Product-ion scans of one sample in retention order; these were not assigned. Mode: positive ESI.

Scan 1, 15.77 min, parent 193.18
Ion m/z,Intensity
174.89,5
169.50,17
151.81,38
135.11,9
132.91,13
122.75,5
121.97,100
119.21,10
105.11,10
57.89,10

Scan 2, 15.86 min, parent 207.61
Ion m/z,Intensity
207.55,8
189.82,5
188.88,13
178.80,6
149.01,10
132.83,6
122.95,100
122.00,60
106.04,10
105.25,6

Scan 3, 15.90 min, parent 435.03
Ion m/z,Intensity
426.35,54
421.24,48
417.20,61
416.34,100
407.32,34
406.08,59
389.36,53
377.12,35
371.63,34
307.07,46

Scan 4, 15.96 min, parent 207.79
Ion m/z,Intensity
207.78,20
190.11,18
188.96,7
184.85,7
162.66,9
148.96,16
122.93,100
121.99,77
106.20,16
104.94,10

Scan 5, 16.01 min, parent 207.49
Ion m/z,Intensity
207.59,6
189.38,5
149.08,8
146.98,5
137.33,7
122.98,100
122.05,66
109.01,4
106.14,8
105.17,10

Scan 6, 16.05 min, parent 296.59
Ion m/z,Intensity
296.38,5
280.01,17
279.03,100
278.14,51
276.29,4
260.93,18
242.97,8
233.97,8
233.09,5
141.01,7

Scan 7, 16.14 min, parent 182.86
Ion m/z,Intensity
182.80,100
170.08,7
165.06,14
162.22,3
159.61,44
158.73,11
155.25,6
141.88,60
141.19,9
136.90,4

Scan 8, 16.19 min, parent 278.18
Ion m/z,Intensity
278.17,46
167.08,4
166.08,100
151.16,4

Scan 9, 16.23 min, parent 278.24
Ion m/z,Intensity
278.10,48
261.13,4
166.98,5
166.10,100
150.86,4

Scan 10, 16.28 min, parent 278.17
Ion m/z,Intensity
278.15,41
166.08,100
151.09,4

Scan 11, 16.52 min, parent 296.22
Ion m/z,Intensity
296.60,5
279.11,100
278.12,47
268.06,3
261.05,19
259.95,4
243.10,4
233.20,3
220.86,5
135.27,8

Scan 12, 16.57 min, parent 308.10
Ion m/z,Intensity
300.31,5
293.84,6
291.10,100
290.09,8
289.39,5
273.84,10
268.49,13
266.32,3
250.72,9
248.17,8

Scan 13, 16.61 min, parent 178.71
Ion m/z,Intensity
178.96,5
178.34,15
172.85,11
166.68,19
160.95,8
155.79,12
151.18,12
150.22,100
149.39,32
121.95,23

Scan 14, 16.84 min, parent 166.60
Ion m/z,Intensity
166.68,63
160.42,5
151.03,7
149.13,3
143.56,34
142.59,3
125.80,100
125.12,6
120.06,4

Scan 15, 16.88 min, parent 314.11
Ion m/z,Intensity
314.21,5
296.06,100
294.99,3
278.04,15
261.14,3
171.91,7

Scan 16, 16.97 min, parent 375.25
Ion m/z,Intensity
375.05,16
359.07,19
358.16,100
320.02,17
319.07,56
210.93,20
154.84,7

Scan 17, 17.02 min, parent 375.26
Ion m/z,Intensity
375.22,16
359.23,14
358.15,100
320.06,8
319.10,39
211.02,17
154.98,5

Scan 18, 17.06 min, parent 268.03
Ion m/z,Intensity
251.03,100
250.23,11
233.10,16
232.49,6
215.05,3
184.04,3
170.01,9
152.95,4
141.04,3
134.90,7

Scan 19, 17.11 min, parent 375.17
Ion m/z,Intensity
375.24,19
359.21,7
358.19,100
320.10,8
319.08,29
247.14,5
211.94,4
210.94,30

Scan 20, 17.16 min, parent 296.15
Ion m/z,Intensity
285.45,4
279.08,100
278.10,22
261.15,22
243.14,5
196.01,4
169.89,6

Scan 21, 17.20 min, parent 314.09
Ion m/z,Intensity
314.29,9
296.08,100
279.04,12
278.15,19
268.14,10
261.09,6
158.04,10
155.95,4

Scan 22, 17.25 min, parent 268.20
Ion m/z,Intensity
268.28,3
251.00,100
249.97,10
233.02,12
170.00,9
155.71,6
121.07,4
112.78,5

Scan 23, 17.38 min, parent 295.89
Ion m/z,Intensity
296.00,8
279.08,100
278.19,67
277.16,15
261.11,26
243.03,10
195.02,13
149.09,6
141.05,8
121.05,6

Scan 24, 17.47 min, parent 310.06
Ion m/z,Intensity
293.06,20
292.01,100
275.03,11
273.88,4
180.00,4
170.12,4
145.17,3

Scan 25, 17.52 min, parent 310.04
Ion m/z,Intensity
293.09,16
292.06,100
291.30,5
275.03,11
179.88,3
170.00,4

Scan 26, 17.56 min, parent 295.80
Ion m/z,Intensity
279.02,100
278.16,56
277.09,26
261.12,16
251.11,6
243.20,11
232.96,14
183.29,11
155.96,8
121.21,6

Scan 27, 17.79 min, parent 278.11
Ion m/z,Intensity
278.16,52
261.08,12
243.00,4
206.17,3
166.08,100
165.40,4
151.35,4

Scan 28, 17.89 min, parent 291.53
Ion m/z,Intensity
275.01,100
274.20,15
257.18,5
250.16,3
165.99,7
155.96,18
150.90,9
139.01,3

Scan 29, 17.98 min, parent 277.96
Ion m/z,Intensity
278.14,49
261.01,5
243.20,4
166.10,100
151.07,12

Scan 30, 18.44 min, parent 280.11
Ion m/z,Intensity
263.13,100
262.50,13
245.07,76
169.99,4
167.12,5
166.05,5
165.03,6
156.09,5
149.08,5
127.93,3

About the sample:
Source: Synalissa symphorea
Instrument: Ion Trap LC/MS Thermo
Preparation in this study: Total lichen extract; LC-MS on a Thermo ion trap, positive ion mode.
Sample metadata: method: ion trap LC-MS, positive mode; material: lichen total extract
Title: synalissa Extract positive mode
Tags: Cyanolichens, total extracts
Accession: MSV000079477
